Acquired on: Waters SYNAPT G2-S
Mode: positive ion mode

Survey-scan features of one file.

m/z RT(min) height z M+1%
136.931 1.32 2.0e3 - -
129.055 1.32 2.0e3 - -
379.085 1.32 1.9e3 - -
238.960 1.32 1.7e3 - -
263.075 1.32 1.6e3 - -
196.059 1.32 1.4e3 - -
357.104 1.32 1.4e3 - -
185.092 1.32 8.3e2 - -
269.160 1.32 8.2e2 - -
164.930 1.32 8.0e2 - -
291.103 1.32 7.7e2 - -
304.082 1.32 4.7e2 - -
185.042 1.38 2.8e3 - -
187.057 1.38 2.7e3 - -
311.124 1.38 2.6e3 - -
365.044 1.38 2.6e3 - -
199.058 1.38 2.5e3 - -
167.031 1.38 2.4e3 - -
274.165 1.38 2.4e3 - -
173.044 1.38 2.2e3 - -
237.087 1.38 1.9e3 - -
253.117 1.38 1.6e3 - -
108.045 1.38 1.4e3 - -
301.051 1.38 1.3e3 - -
144.992 1.38 5.1e2 - -
135.056 1.38 4.6e2 - -
139.004 1.46 2.0e3 - -
234.085 1.46 9.3e2 - -
255.096 1.46 8.8e2 - -
301.077 1.46 6.0e2 - -
170.025 1.46 5.8e2 - -
256.118 1.51 2.9e3 - -
201.075 1.51 2.0e3 - -
322.039 1.51 1.7e3 - -
181.060 1.51 1.4e3 - -
195.912 1.51 1.0e3 - -
190.934 1.51 1.0e3 - -
225.065 1.51 6.1e2 - -
126.972 1.51 4.2e2 - -
244.062 1.57 2.2e3 - -
413.266 1.57 1.3e3 - -
137.988 1.57 1.1e3 - -
112.956 1.57 5.4e2 - -
406.096 1.65 1.5e3 - -
294.105 1.65 1.4e3 - -
230.080 1.71 3.0e3 - -
283.139 1.71 2.8e3 - -
375.223 1.79 2.8e3 - -
197.043 1.79 2.6e3 - -
126.055 1.79 2.2e3 - -
254.140 1.85 2.4e3 - -
164.107 1.85 2.2e3 - -
194.118 1.85 2.1e3 - -
302.068 1.85 1.9e3 - -
140.070 1.85 1.9e3 - -
301.118 1.85 1.9e3 - -
311.123 1.85 1.6e3 - -
308.151 1.85 1.5e3 - -
153.055 1.93 2.6e3 - -
255.100 1.93 2.3e3 - -
165.055 1.93 2.0e3 - -
225.124 1.93 1.9e3 - -
224.128 1.93 1.8e3 - -
413.105 1.93 1.6e3 - -
258.077 1.99 3.0e3 - -
269.149 1.99 2.7e3 - -
145.063 1.99 2.5e3 - -
299.109 1.99 2.4e3 - -
187.109 1.99 2.3e3 - -
279.091 1.99 2.3e3 - -
210.076 1.99 2.2e3 - -
341.122 1.99 2.1e3 - -
297.093 1.99 1.8e3 - -
214.108 1.99 1.7e3 - -
395.155 1.99 1.5e3 - -
186.020 1.99 1.5e3 - -
236.091 2.05 2.7e3 - -
304.120 2.05 2.5e3 - -
240.086 2.05 2.3e3 - -
193.049 2.05 2.0e3 - -
178.086 2.05 1.7e3 - -
441.137 2.05 1.7e3 - -
415.156 2.14 2.4e3 - -
253.068 2.14 2.3e3 - -
139.076 2.14 2.3e3 - -
439.119 2.14 2.3e3 - -
313.162 2.14 1.9e3 - -
301.084 2.14 1.4e3 - -
286.072 2.20 2.9e3 - -
276.084 2.20 2.8e3 - -
467.188 2.20 2.8e3 - -
181.085 2.20 2.8e3 - -
247.094 2.20 2.3e3 - -
163.076 2.20 2.2e3 - -
344.114 2.20 2.0e3 - -
175.112 2.20 1.9e3 - -
159.117 2.20 1.8e3 - -
353.157 2.34 3.0e3 - -
193.086 2.34 1.3e3 - -
473.198 2.34 1.2e3 - -
332.076 2.42 2.9e3 - -
165.091 2.42 2.9e3 - -
161.096 2.42 2.3e3 - -
179.107 2.42 2.2e3 - -
219.101 2.42 1.8e3 - -
312.149 2.42 1.1e3 - -
253.105 2.48 2.5e3 - -
262.108 2.48 1.3e3 - -
417.173 2.48 1.2e3 - -
225.149 2.48 8.2e2 - -
307.115 2.54 2.8e3 - -
481.216 2.54 2.7e3 - -
453.172 2.54 2.6e3 - -
283.152 2.54 2.4e3 - -
121.101 2.54 2.3e3 - -
189.091 2.54 2.1e3 - -
268.122 2.54 1.9e3 - -
237.110 2.54 1.6e3 - -
173.133 2.54 1.3e3 - -
357.188 2.54 1.2e3 - -
107.086 2.62 2.7e3 - -
403.194 2.62 2.7e3 - -
339.178 2.62 2.2e3 - -
290.140 2.62 1.9e3 - -
281.136 2.62 1.9e3 - -
168.102 2.62 1.9e3 - -
403.100 2.62 1.5e3 - -
217.122 2.62 1.3e3 - -
343.136 2.62 1.2e3 - -
263.090 2.68 2.7e3 - -
137.096 2.68 2.3e3 - -
126.092 2.76 2.9e3 - -
161.060 2.76 2.7e3 - -
173.096 2.76 2.6e3 - -
163.112 2.76 2.5e3 - -
109.065 2.76 2.5e3 - -
149.058 2.76 2.1e3 - -
182.081 2.76 1.9e3 - -
131.086 2.82 1.8e3 - -
209.153 2.82 1.6e3 - -
294.169 2.90 2.7e3 - -
189.127 2.90 2.2e3 - -
175.148 2.90 1.7e3 - -
161.133 2.90 1.4e3 - -
513.135 2.90 1.4e3 - -
251.090 2.90 1.3e3 - -
252.123 2.90 1.3e3 - -
279.092 2.90 1.3e3 - -
111.081 2.96 2.6e3 - -
455.188 2.96 2.5e3 - -
335.145 2.96 1.0e3 - -
201.164 2.96 9.6e2 - -
306.134 2.96 7.0e2 - -
255.120 3.02 2.9e3 - -
311.183 3.02 2.2e3 - -
264.122 3.02 2.1e3 - -
235.095 3.02 2.1e3 - -
275.127 3.02 1.9e3 - -
125.096 3.02 1.3e3 - -
339.178 3.02 1.2e3 - -
297.168 3.02 1.1e3 - -
193.052 3.02 9.7e2 - -
229.120 3.10 2.3e3 - -
339.142 3.10 1.0e3 - -
414.059 3.10 8.9e2 - -
416.076 3.10 7.5e2 - -
358.222 3.16 3.0e3 - -
374.253 3.16 2.4e3 - -
295.188 3.16 2.1e3 - -
177.091 3.16 1.9e3 - -
201.126 3.16 1.6e3 - -
141.070 3.16 6.0e2 - -
159.080 3.16 5.0e2 - -
337.163 3.24 2.4e3 - -
465.171 3.24 2.1e3 - -
421.108 3.24 2.1e3 - -
313.113 3.24 1.3e3 - -
123.117 3.24 1.1e3 - -
132.081 3.24 1.1e3 - -
146.060 3.30 2.7e3 - -
123.081 3.30 2.0e3 - -
341.177 3.30 2.0e3 - -
245.078 3.30 1.7e3 - -
165.055 3.30 1.7e3 - -
203.107 3.30 1.6e3 - -
201.956 3.30 1.2e3 - -
279.120 3.30 1.2e3 - -
215.142 3.30 1.1e3 - -
309.079 3.30 7.1e2 - -
341.158 3.30 6.5e2 - -
245.154 3.30 6.0e2 - -
261.148 3.30 5.1e2 - -
291.120 3.38 2.7e3 - -
296.184 3.38 2.3e3 - -
473.198 3.38 2.2e3 - -
233.154 3.38 1.9e3 - -
401.114 3.38 1.3e3 - -
193.062 3.38 1.2e3 - -
307.152 3.43 3.0e3 - -
209.079 3.43 2.9e3 - -
